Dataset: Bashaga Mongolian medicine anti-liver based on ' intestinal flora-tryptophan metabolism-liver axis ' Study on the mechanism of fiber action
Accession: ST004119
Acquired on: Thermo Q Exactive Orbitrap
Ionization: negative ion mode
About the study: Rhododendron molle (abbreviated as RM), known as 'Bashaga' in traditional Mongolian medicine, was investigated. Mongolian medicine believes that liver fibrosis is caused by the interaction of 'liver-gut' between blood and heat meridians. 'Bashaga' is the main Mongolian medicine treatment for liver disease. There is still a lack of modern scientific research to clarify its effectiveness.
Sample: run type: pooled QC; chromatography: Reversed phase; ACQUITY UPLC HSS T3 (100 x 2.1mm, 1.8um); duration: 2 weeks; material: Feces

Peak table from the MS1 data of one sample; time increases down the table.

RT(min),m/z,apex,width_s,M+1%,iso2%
2.14,294.0845,3.5e4,10,-,-
2.14,319.1145,3.3e4,15,-,-
2.14,201.9567,3.2e4,15,-,-
2.14,249.0616,3.1e4,15,-,-
2.14,251.0230,3.0e4,10,-,-
2.17,280.1038,2.2e5,9,-,-
2.17,233.9467,1.5e5,11,-,-
2.17,213.8888,1.3e5,13,-,-
2.17,205.0284,1.1e5,11,-,-
2.17,178.9195,8.3e4,9,-,-
2.17,190.0714,7.7e4,11,-,-
2.17,172.9462,6.8e4,11,-,-
2.17,190.9489,6.7e4,9,-,-
2.17,320.0446,6.7e4,11,-,-
2.17,361.9948,5.8e4,9,-,-
2.17,189.0398,5.1e4,12,-,-
2.17,346.0559,4.3e4,9,-,-
2.17,256.0033,3.1e4,9,-,-
2.17,270.8641,2.8e4,9,-,-
2.21,174.0400,4.9e5,11,6,-
2.21,148.0427,2.5e5,11,-,-
2.21,275.1251,2.2e5,13,14,-
2.21,206.0123,8.5e4,11,-,-
2.21,310.9644,5.6e4,9,-,-
2.21,334.0352,5.4e4,11,-,-
2.21,233.9526,5.1e4,9,-,-
2.21,296.0889,3.7e4,11,-,-
2.21,130.0499,3.1e4,12,-,-
2.24,137.0345,3.7e5,11,-,-
2.24,221.9496,3.3e5,9,-,-
2.24,293.9743,1.2e5,11,-,-
2.24,267.9551,9.1e4,9,-,-
2.24,284.9577,8.3e4,9,-,-
2.24,273.9661,8.1e4,9,-,-
2.24,511.1780,7.7e4,13,-,-
2.24,295.9392,7.6e4,15,-,-
2.24,185.0560,6.7e4,34,-,-
2.24,143.0452,5.1e4,9,-,-
2.24,331.9160,4.2e4,11,-,-
2.24,231.8945,4.1e4,42,-,-
2.24,292.9664,4.1e4,9,-,-
2.24,236.9604,3.9e4,7,-,-
2.24,223.9368,3.6e4,9,-,-
2.24,306.9763,3.4e4,9,-,-
2.24,240.9081,3.0e4,11,-,-
2.24,329.9548,2.9e4,9,-,-
2.24,214.8587,2.4e4,9,-,-
2.28,272.0889,1.5e5,13,-,-
2.28,240.9238,1.2e5,9,-,-
2.28,282.8664,1.1e5,9,-,-
2.28,303.9359,6.4e4,9,-,-
2.28,312.9527,5.8e4,9,-,-
2.28,219.8450,4.4e4,9,-,-
2.28,242.9208,4.1e4,9,-,-
2.28,201.1238,3.7e4,11,-,-
2.28,284.9453,3.5e4,9,-,-
2.28,180.8988,2.7e4,9,-,-
2.32,199.8044,4.0e5,11,-,-
2.32,226.8236,2.0e5,11,-,-
2.32,178.8332,2.0e5,11,-,-
2.32,176.8361,1.9e5,11,-,-
2.32,252.9162,1.9e5,13,-,-
2.32,195.9054,1.5e5,11,-,-
2.32,209.9486,1.3e5,13,-,-
2.32,224.9209,1.3e5,11,-,-
2.32,225.9262,9.9e4,9,-,-
2.32,284.8634,9.8e4,9,-,-
2.32,155.8646,9.1e4,15,-,-
2.32,162.8925,7.7e4,53,-,-
2.32,278.8531,7.4e4,11,-,-
2.32,225.8970,7.0e4,9,-,-
2.32,239.9032,5.8e4,44,-,-
2.32,177.8439,5.6e4,9,-,-
2.32,149.9121,4.9e4,42,-,-
2.32,193.8148,4.8e4,9,-,-
2.32,233.8557,4.6e4,11,-,-
2.32,220.8341,4.3e4,9,-,-
2.32,173.8704,3.9e4,9,-,-
2.32,105.9346,3.8e4,40,-,-
2.32,189.8503,3.8e4,11,-,-
2.32,192.9281,3.7e4,9,-,-
2.32,136.9087,3.4e4,11,-,-
2.32,235.8436,3.2e4,9,-,-
2.32,161.8931,3.2e4,11,-,-
2.32,170.8833,2.7e4,9,-,-
2.35,144.9224,2.3e5,55,-,-
2.35,307.8560,1.8e5,13,-,-
2.35,261.8510,1.6e5,13,-,-
2.35,352.8538,1.3e5,11,-,-
2.35,145.9298,9.9e4,53,-,-
2.35,262.8584,8.0e4,13,-,-
2.35,163.8965,7.5e4,11,-,-
2.35,197.9018,6.6e4,11,-,-
2.35,309.8563,6.4e4,9,-,-
2.35,305.0180,6.1e4,9,-,-
2.35,324.8461,5.5e4,9,-,-
2.35,160.8918,5.4e4,51,-,-
2.35,233.9304,4.8e4,19,-,-
2.35,148.9178,4.8e4,47,-,-
2.35,241.8824,4.6e4,9,-,-
2.35,205.9351,3.4e4,11,-,-
2.35,174.8630,2.8e4,9,-,-
2.35,158.8922,2.7e4,44,-,-
2.39,147.0289,4.0e5,13,-,-
2.39,608.1681,1.6e5,10,-,-
2.39,116.9198,1.5e5,21,-,-
2.39,418.1204,9.7e4,10,-,-
2.42,399.1144,4.0e5,10,-,-
2.42,326.0915,3.6e5,10,-,-
2.42,390.0135,3.2e5,10,-,-
2.42,108.0190,3.1e5,8,-,-
2.42,361.1255,3.0e5,8,-,-
2.42,260.1139,2.9e5,8,-,-
2.42,232.0823,2.6e5,19,-,-
2.42,665.2144,2.4e5,10,-,-
2.42,723.2195,2.2e5,10,-,-
2.42,561.1669,2.1e5,8,-,-
2.42,296.9564,2.0e5,6,-,-
2.42,473.1512,1.9e5,13,-,-
2.42,545.1723,1.8e5,10,-,-
2.42,591.1777,1.8e5,13,-,-
2.42,603.1776,1.7e5,10,-,-
2.42,681.2087,1.6e5,15,-,-
2.42,767.2448,1.4e5,8,-,-
2.42,519.1570,1.4e5,8,-,-
2.42,677.2135,1.4e5,10,-,-
2.42,347.1096,1.4e5,8,-,-
2.42,228.0986,1.4e5,19,-,-
2.42,711.2194,1.4e5,17,-,-
2.42,735.2183,1.3e5,10,-,-
2.42,635.2041,1.3e5,10,-,-
2.42,129.0182,1.2e5,17,-,-
2.42,187.0716,1.2e5,10,-,-
2.42,401.1302,1.1e5,10,-,-
2.42,341.1090,1.1e5,10,-,-
2.42,827.2666,1.0e5,10,-,-
2.42,358.1621,1.0e5,12,-,-
2.42,339.0935,9.7e4,8,-,-
2.42,252.0989,9.5e4,10,-,-
2.42,132.9223,9.1e4,34,-,-
2.42,563.1832,8.6e4,12,-,-
2.42,299.1363,8.3e4,14,-,-
2.42,797.2557,8.1e4,8,-,-
2.42,763.2137,7.2e4,8,-,-
2.42,424.1824,7.2e4,8,-,-
2.42,698.1980,7.1e4,8,-,-
2.42,476.1256,5.4e4,6,-,-
2.42,843.2602,5.1e4,10,-,-
2.46,172.0606,5.1e5,10,-,-
2.46,243.0620,5.1e5,8,-,-
2.46,160.0605,4.7e5,10,-,-
2.46,200.0558,4.5e5,17,-,-
2.46,269.1256,4.2e5,8,-,-
2.46,186.0400,3.9e5,10,-,-
2.46,154.0499,3.2e5,10,-,-
2.46,320.0987,3.1e5,10,-,-
2.46,152.0222,2.8e5,8,-,-
2.46,279.0179,2.8e5,14,-,-
2.46,257.9710,2.6e5,8,-,-
2.46,222.0438,2.5e5,8,-,-
2.46,301.1041,2.4e5,12,-,-
2.46,303.1197,2.3e5,19,-,-
2.46,281.0337,2.0e5,10,-,-
2.46,260.0775,2.0e5,12,-,-
2.46,224.0924,2.0e5,8,-,-
2.46,216.0508,2.0e5,10,-,-
2.46,234.0074,1.9e5,10,-,-
2.46,237.0071,1.9e5,8,-,-
2.46,227.0227,1.7e5,8,-,-
2.46,236.0231,1.7e5,12,-,-
2.46,243.0984,1.7e5,17,-,-
2.46,452.1413,1.7e5,8,-,-
2.46,320.0444,1.7e5,17,-,-
2.46,291.0181,1.5e5,17,-,-
2.46,253.0388,1.5e5,17,-,-
2.46,335.0917,1.4e5,12,-,-
2.46,179.0011,1.4e5,21,-,-
2.46,207.0327,1.4e5,10,-,-
2.46,238.0715,1.4e5,10,-,-
2.46,189.0397,1.3e5,10,-,-
2.46,321.0490,1.3e5,8,-,-
2.46,167.0374,1.3e5,8,-,-
2.46,190.0715,1.3e5,10,-,-
2.46,168.0657,1.2e5,10,-,-
2.46,300.1201,1.2e5,8,-,-
2.46,198.0878,1.1e5,8,-,-
2.46,308.0920,1.1e5,8,-,-
2.46,249.0073,1.1e5,12,-,-
2.46,405.1151,1.1e5,8,-,-
2.46,271.1300,1.1e5,10,-,-
2.46,177.0760,1.1e5,12,-,-
2.46,195.0326,1.1e5,10,-,-
2.46,217.0172,1.0e5,25,-,-
2.46,333.1307,1.0e5,10,-,-
2.46,164.0568,1.0e5,8,-,-
2.46,813.2503,1.0e5,8,-,-
2.46,201.0512,1.0e5,8,-,-
2.46,225.0435,9.9e4,8,-,-
2.46,258.1099,9.7e4,8,-,-
2.46,185.0923,9.7e4,8,-,-
2.46,284.1252,9.2e4,12,-,-
2.46,233.0664,9.2e4,10,-,-
2.46,413.1304,9.1e4,10,-,-
2.46,296.0807,8.3e4,10,-,-
2.46,256.0938,8.0e4,12,-,-
2.46,242.1144,7.9e4,12,-,-
2.46,307.0607,7.7e4,8,-,-
2.46,246.0618,7.5e4,12,-,-
2.46,347.1460,7.5e4,29,-,-
2.46,314.1358,7.5e4,19,-,-
2.46,221.0662,7.5e4,15,-,-
2.46,332.1462,7.3e4,10,-,-
2.46,383.1200,7.3e4,15,-,-
2.46,308.0445,6.8e4,21,-,-
2.46,160.0242,6.3e4,10,-,-
2.46,226.0829,6.1e4,19,-,-
2.46,429.1253,5.9e4,10,-,-
2.46,276.0728,5.9e4,19,-,-
2.46,329.1467,5.7e4,8,-,-
2.46,220.0821,5.6e4,13,-,-
2.46,365.0662,5.6e4,10,-,-
2.46,318.0832,5.3e4,14,-,-
2.46,112.9980,4.9e4,61,-,-
2.49,355.1247,3.8e5,12,-,-
2.49,307.0969,3.7e5,8,19,-
2.49,180.0658,3.3e5,8,-,-
2.49,251.0230,3.2e5,12,-,-
2.49,781.2249,2.8e5,10,-,-
2.49,287.9818,2.7e5,12,-,-
2.49,357.0499,2.6e5,8,-,-
2.49,356.0839,2.6e5,8,-,-
2.49,152.0342,2.3e5,15,-,-
2.49,222.9914,2.2e5,8,-,-
2.49,170.0450,2.1e5,12,-,-
2.49,272.0777,1.9e5,17,-,-
2.49,120.0442,1.9e5,12,-,-
2.49,171.9097,1.9e5,78,-,-
2.49,265.1194,1.8e5,6,-,-
2.49,282.0842,1.7e5,12,-,-
2.49,289.1405,1.7e5,12,-,-
2.49,270.1096,1.7e5,10,-,-
2.49,223.0277,1.6e5,12,-,-
2.49,302.1358,1.6e5,14,-,-
2.49,266.0784,1.5e5,8,-,-
2.49,305.0811,1.2e5,19,-,-
2.49,321.0289,1.2e5,10,-,-
2.49,294.0291,1.1e5,8,-,-
2.49,231.0983,1.1e5,15,-,-
2.49,287.1252,9.2e4,17,-,-
2.49,313.1406,9.1e4,14,-,-
2.49,323.0992,8.7e4,12,-,-
2.49,321.0761,8.5e4,10,-,-
2.49,295.1036,7.8e4,10,-,-
2.49,272.1254,7.8e4,12,-,-
2.49,164.0344,7.1e4,34,-,-
2.49,214.0352,6.8e4,10,-,-
2.49,345.1305,6.4e4,23,-,-
2.49,140.0342,5.9e4,29,-,-
2.49,267.0181,5.8e4,8,-,-
2.49,345.0396,5.8e4,10,-,-
2.52,585.2146,4.8e5,6,-,-
2.52,273.0730,4.6e5,12,-,-
2.52,204.9806,4.1e5,8,-,-
2.52,355.0995,3.9e5,10,-,-
2.52,230.0666,3.8e5,17,-,-
2.52,204.0871,2.4e5,12,-,-
2.52,839.2302,2.4e5,10,-,-
2.52,203.0556,1.9e5,12,-,-
2.52,221.0121,1.9e5,17,-,-
2.52,248.0232,1.7e5,17,-,-
2.52,250.0391,1.7e5,19,-,-
2.52,677.1774,1.6e5,10,-,-
2.52,218.0665,1.5e5,10,-,-
2.52,206.0564,1.3e5,8,-,-
2.52,340.1511,1.3e5,15,-,-
2.52,275.0783,1.2e5,8,-,-
2.52,210.0879,1.2e5,12,-,-
2.52,234.0981,1.2e5,12,-,-
2.52,432.1744,1.1e5,8,-,-
2.52,515.1253,1.1e5,8,-,-
2.52,529.1411,1.1e5,8,-,-
2.52,235.0279,1.1e5,25,-,-
2.52,346.1617,1.0e5,15,-,-
2.52,274.1411,9.8e4,17,-,-
2.52,240.0987,9.6e4,17,-,-
2.52,267.0548,9.6e4,19,-,-
2.52,485.1513,8.4e4,15,-,-
2.52,247.0820,8.2e4,17,-,-
2.52,258.0619,7.5e4,19,-,-
2.52,263.0232,7.4e4,19,-,-
2.52,306.1195,7.1e4,10,-,-
2.52,333.0760,6.9e4,21,-,-
2.52,294.0654,6.8e4,12,-,-
2.52,318.1668,6.5e4,19,-,-
2.52,125.0232,5.7e4,15,-,-
2.52,285.0728,4.0e4,10,-,-
2.56,108.0442,2.8e5,10,-,-
2.56,276.0178,2.1e5,12,-,-
2.56,492.1836,1.7e5,8,-,-
2.56,173.0923,1.7e5,15,-,-
2.56,144.0655,1.6e5,17,-,-
2.56,291.9955,1.6e5,17,-,-
2.56,207.0769,1.5e5,8,-,-
2.56,205.0712,1.4e5,12,-,-
2.56,196.0244,1.2e5,8,-,-
2.56,209.0120,1.2e5,17,-,-
2.56,285.1093,1.1e5,23,-,-
2.56,255.1349,9.8e4,10,-,-
2.56,230.1143,8.5e4,8,-,-
2.56,209.0486,8.0e4,8,-,-
2.56,243.1349,7.9e4,14,-,-
2.56,262.0933,7.8e4,19,-,-
2.56,239.0594,7.6e4,25,-,-
2.56,205.0170,7.5e4,17,-,-
2.56,130.0862,7.2e4,17,-,-
2.56,130.0498,7.2e4,12,-,-
2.56,304.1040,6.8e4,19,-,-
2.56,199.0719,6.0e4,21,-,-
2.56,231.0508,5.2e4,10,-,-
2.59,181.0359,5.2e5,8,-,-
2.59,379.1069,4.9e5,13,15,-
2.59,273.1093,4.3e5,10,-,-
2.59,186.0764,4.0e5,13,-,-
2.59,214.0174,3.8e5,8,-,-
2.59,255.0986,3.3e5,10,-,-
2.59,277.0862,2.2e5,13,-,-
2.59,291.0545,2.1e5,10,-,-
2.59,417.0974,1.8e5,10,-,-
2.59,264.9685,1.6e5,12,-,-
2.59,174.0763,1.6e5,17,-,-
2.59,214.0716,1.6e5,23,-,-
2.59,537.1940,1.2e5,13,-,-
2.59,281.9711,1.1e5,12,-,-
2.59,257.0779,1.0e5,15,-,-
2.59,276.1090,1.0e5,15,-,-
2.59,415.1722,9.9e4,15,-,-
2.59,125.0345,9.0e4,13,-,-
2.59,249.0977,9.0e4,13,-,-
2.59,363.1411,8.7e4,8,-,-
2.59,136.0393,8.6e4,17,-,-
2.59,289.0862,8.5e4,17,-,-
2.59,326.1358,7.5e4,19,-,-
2.59,339.0758,7.0e4,15,-,-
2.59,254.0782,6.8e4,17,-,-
2.59,336.0760,6.6e4,19,-,-
2.59,328.1513,6.5e4,21,-,-
2.59,270.0620,6.5e4,13,-,-
2.59,299.0885,5.7e4,13,-,-
2.59,260.0235,5.6e4,19,-,-
2.63,477.1721,4.5e5,8,24,-
2.63,233.0122,4.2e5,8,-,-
2.63,215.1397,3.3e5,13,-,-
2.63,262.0391,2.6e5,13,-,-
2.63,220.0281,2.3e5,13,-,-
2.63,215.1032,2.0e5,19,-,-
2.63,316.1513,1.9e5,17,-,-
2.63,298.0605,1.9e5,6,-,-
2.63,235.1184,1.8e5,10,-,-
2.63,211.0719,1.7e5,15,-,-
2.63,264.0551,1.6e5,13,-,-
2.63,288.0549,1.5e5,8,-,-
2.63,278.0341,1.5e5,19,-,-
2.63,330.1671,1.4e5,13,-,-
2.63,138.0186,1.3e5,19,-,-
2.63,212.0559,1.2e5,27,-,-
2.63,244.0824,1.2e5,27,-,-
2.63,191.0917,1.1e5,10,-,-
2.63,295.0493,1.1e5,15,-,-
2.63,286.0028,1.1e5,13,-,-
2.63,286.1774,1.0e5,10,-,-
2.63,229.0350,1.0e5,12,-,-
2.63,247.0281,1.0e5,31,-,-
2.63,316.1877,9.8e4,8,-,-
2.63,213.1241,9.7e4,8,-,-
2.63,277.0389,9.3e4,36,-,-
2.63,323.1710,8.9e4,10,-,-
2.63,387.1415,8.6e4,8,-,-
2.63,293.0339,8.5e4,21,-,-
2.63,248.1141,8.3e4,8,-,-
2.63,373.1726,8.2e4,21,-,-
2.63,234.0440,8.2e4,15,-,-
2.63,288.0727,8.1e4,17,-,-
2.63,239.0670,7.8e4,21,-,-
2.63,281.1143,7.0e4,33,-,-
2.63,304.0497,6.8e4,17,-,-
2.63,204.0334,6.7e4,10,-,-
2.63,155.0340,6.6e4,13,-,-
2.63,311.0804,6.4e4,13,-,-
2.63,267.1352,6.3e4,13,-,-
2.63,283.1300,5.9e4,38,-,-
2.63,315.1200,5.5e4,27,-,-
2.63,322.0605,5.5e4,15,-,-
2.63,313.1044,5.1e4,21,-,-
2.66,173.0811,5.3e5,10,-,-
2.66,173.0447,2.5e5,17,-,-
2.66,344.1827,1.7e5,13,-,-
2.66,242.0668,1.6e5,17,-,-
2.66,293.1145,1.5e5,8,-,-
2.66,171.0654,1.5e5,15,-,-
2.66,329.1357,1.3e5,10,-,-
